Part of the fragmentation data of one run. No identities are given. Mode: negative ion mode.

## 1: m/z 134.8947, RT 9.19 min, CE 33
66.0098:0.19
69.0645:0.01
75.0091:0.01
92.0260:0.01
93.0207:0.11
99.9258:0.02
108.0318:0.15
116.0814:0.01
117.0086:0.01
134.8948:1.00

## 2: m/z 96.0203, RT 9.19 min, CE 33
69.0097:0.01
77.9697:0.01
78.9590:0.04
96.0203:1.00

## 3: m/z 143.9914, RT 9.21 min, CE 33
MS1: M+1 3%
61.9884:1.00
99.9261:0.04
143.9918:0.03

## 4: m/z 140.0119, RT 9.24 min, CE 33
59.0139:0.49
78.9591:1.00
140.0117:0.26

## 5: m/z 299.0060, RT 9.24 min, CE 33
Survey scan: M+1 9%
59.0138:0.30
78.9590:0.04
174.9923:0.06
200.9550:0.06
201.0712:0.16
202.0788:1.00
203.0865:0.52
217.0033:0.41

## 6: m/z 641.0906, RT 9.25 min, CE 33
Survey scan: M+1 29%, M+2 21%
58.0363:0.03
94.9968:0.17
133.0127:0.04
173.0262:0.04
201.0714:0.12
202.0788:1.00
203.0863:0.50
447.8536:0.04
534.3610:0.04
543.0562:0.32
561.0630:0.04

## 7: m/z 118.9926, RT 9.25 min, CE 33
60.9751:0.08
61.9885:0.05
66.0097:0.18
76.9700:1.00
92.0128:0.09
93.0206:0.03
94.9807:0.22
101.0064:0.13
117.0017:0.06
118.9939:0.19

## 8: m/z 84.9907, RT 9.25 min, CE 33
57.9934:0.11
84.9907:1.00

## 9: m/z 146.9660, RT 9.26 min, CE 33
61.9884:1.00
146.9660:0.13

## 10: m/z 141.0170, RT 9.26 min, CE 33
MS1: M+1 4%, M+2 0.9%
59.0138:1.00
141.0170:0.09

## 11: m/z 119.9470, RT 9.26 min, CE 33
61.9884:0.37
66.0098:0.16
93.0207:1.00
119.9466:0.08

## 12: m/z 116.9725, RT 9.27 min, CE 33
59.0138:0.12
73.0297:0.15
90.0096:0.13
99.9259:1.00

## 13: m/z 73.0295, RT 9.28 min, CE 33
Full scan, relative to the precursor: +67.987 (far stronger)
54.0925:0.02
55.0872:0.03
73.0295:1.00

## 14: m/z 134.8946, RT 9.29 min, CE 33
54.0731:0.01
66.0098:0.22
75.0087:0.02
93.0209:0.11
99.9261:0.03
108.0315:0.13
108.0398:0.02
134.8947:1.00

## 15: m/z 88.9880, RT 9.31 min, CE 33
54.4460:0.11
60.9931:0.74
86.7016:0.10
88.9881:1.00

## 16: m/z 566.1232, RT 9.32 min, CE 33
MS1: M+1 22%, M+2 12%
84.9701:0.03
128.0352:0.05
143.0471:0.07
181.8416:0.03
190.9818:0.03
201.0727:0.15
202.0544:0.04
202.0788:1.00
202.1030:0.03
203.0868:0.53
236.0627:0.03
272.0896:0.05
287.9296:0.03
304.0614:0.10
306.0761:0.11
566.1235:0.48

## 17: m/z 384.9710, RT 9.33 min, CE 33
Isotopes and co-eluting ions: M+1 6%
109.9487:0.03
130.9390:0.03
168.9894:0.26
201.0703:0.11
202.0788:1.00
203.0866:0.50
204.9686:0.03

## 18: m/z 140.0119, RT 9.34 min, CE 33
59.0138:0.54
78.9591:1.00
140.0118:0.26

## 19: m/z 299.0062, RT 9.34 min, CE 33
59.0139:0.17
78.9588:0.03
138.1306:0.04
138.8995:0.03
169.9659:0.03
174.9927:0.07
194.1384:0.03
200.9533:0.04
201.0717:0.15
202.0788:1.00
203.0870:0.47
217.0029:0.41
217.0282:0.03

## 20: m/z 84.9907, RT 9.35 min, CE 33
57.9935:0.13
84.9908:1.00

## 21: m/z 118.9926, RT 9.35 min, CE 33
60.9751:0.11
61.9884:0.05
66.0098:0.13
76.9700:1.00
92.0130:0.08
92.0250:0.02
93.0204:0.04
94.9807:0.27
101.0062:0.14
117.0011:0.05
118.9927:0.14

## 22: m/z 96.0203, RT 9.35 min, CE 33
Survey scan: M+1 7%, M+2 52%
77.9697:0.01
78.9591:0.04
96.0204:1.00

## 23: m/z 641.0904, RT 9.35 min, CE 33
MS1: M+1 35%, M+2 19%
94.9971:0.17
96.9927:0.04
105.0180:0.07
173.0251:0.04
201.0711:0.13
202.0788:1.00
202.1030:0.04
203.0866:0.56
538.6245:0.03
543.0562:0.36
641.0889:0.08

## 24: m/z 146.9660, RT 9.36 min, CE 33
61.9884:1.00
146.9660:0.12

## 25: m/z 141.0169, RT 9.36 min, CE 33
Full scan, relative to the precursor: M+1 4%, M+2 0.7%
59.0139:1.00
141.0171:0.09

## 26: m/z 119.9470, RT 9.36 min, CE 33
61.9884:0.38
66.0098:0.12
77.9698:0.05
93.0207:1.00
119.9469:0.09

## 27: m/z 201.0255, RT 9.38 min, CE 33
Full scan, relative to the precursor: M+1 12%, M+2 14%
59.0139:1.00
157.0358:0.06
159.0151:0.03
201.0256:0.66

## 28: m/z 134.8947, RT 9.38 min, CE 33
66.0098:0.19
75.0088:0.03
83.0361:0.02
93.0206:0.11
99.9258:0.02
108.0317:0.13
134.8947:1.00

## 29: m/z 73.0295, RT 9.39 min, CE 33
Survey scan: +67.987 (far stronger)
62.6738:0.02
73.0295:1.00

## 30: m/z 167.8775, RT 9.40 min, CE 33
53.2160:0.06
78.9591:1.00
90.5015:0.06
167.8783:0.33

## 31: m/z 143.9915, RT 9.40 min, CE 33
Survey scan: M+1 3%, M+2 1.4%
61.9884:1.00
99.9257:0.03
117.0208:0.03

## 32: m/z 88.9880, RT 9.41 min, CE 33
55.0396:0.10
60.9932:0.68
88.9880:1.00

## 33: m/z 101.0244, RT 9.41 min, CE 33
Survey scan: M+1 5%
57.0346:1.00
101.0243:0.42

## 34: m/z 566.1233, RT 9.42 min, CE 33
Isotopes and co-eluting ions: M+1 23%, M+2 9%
77.0816:0.03
128.0358:0.04
160.0075:0.03
201.0709:0.13
202.0788:1.00
203.0863:0.52
272.0890:0.07
304.0607:0.07
306.0769:0.09
327.9555:0.03
543.1564:0.03
566.1220:0.46

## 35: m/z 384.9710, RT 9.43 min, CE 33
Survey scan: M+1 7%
168.9891:0.25
201.0712:0.09
202.0788:1.00
203.0866:0.47

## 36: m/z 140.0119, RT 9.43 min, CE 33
59.0139:0.61
78.9591:1.00
140.0117:0.28

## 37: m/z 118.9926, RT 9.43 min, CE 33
60.9751:0.08
61.9884:0.05
66.0099:0.04
76.9700:1.00
94.9807:0.57
101.0064:0.11
117.0011:0.06
118.9944:0.15

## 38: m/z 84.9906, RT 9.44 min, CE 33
57.9935:0.06
84.9908:1.00

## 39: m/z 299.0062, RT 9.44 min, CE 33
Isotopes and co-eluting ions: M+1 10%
52.9491:0.03
59.0139:0.20
78.9592:0.04
83.0799:0.03
174.9940:0.05
175.8428:0.03
201.0713:0.15
202.0544:0.04
202.0788:1.00
203.0866:0.50
217.0031:0.37

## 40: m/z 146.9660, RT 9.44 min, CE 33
61.9884:1.00
146.9660:0.12

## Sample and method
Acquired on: Thermo Orbitrap Exploris 120
Study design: Tests whether loss of TIGAR in intestinal epithelium changes glycolysis and pentose phosphate pathway metabolites in mouse colon. Colon tissue from floxed control and epithelium-specific TIGAR knockout mice was compared with and without DSS-induced colitis, 3 mice per group.
Run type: pooled QC
This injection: material: Colon; chromatography: HILIC; ACQUITY UPLC BEH Amide (150 x 2.1 mm, 1.7 μm)
Project: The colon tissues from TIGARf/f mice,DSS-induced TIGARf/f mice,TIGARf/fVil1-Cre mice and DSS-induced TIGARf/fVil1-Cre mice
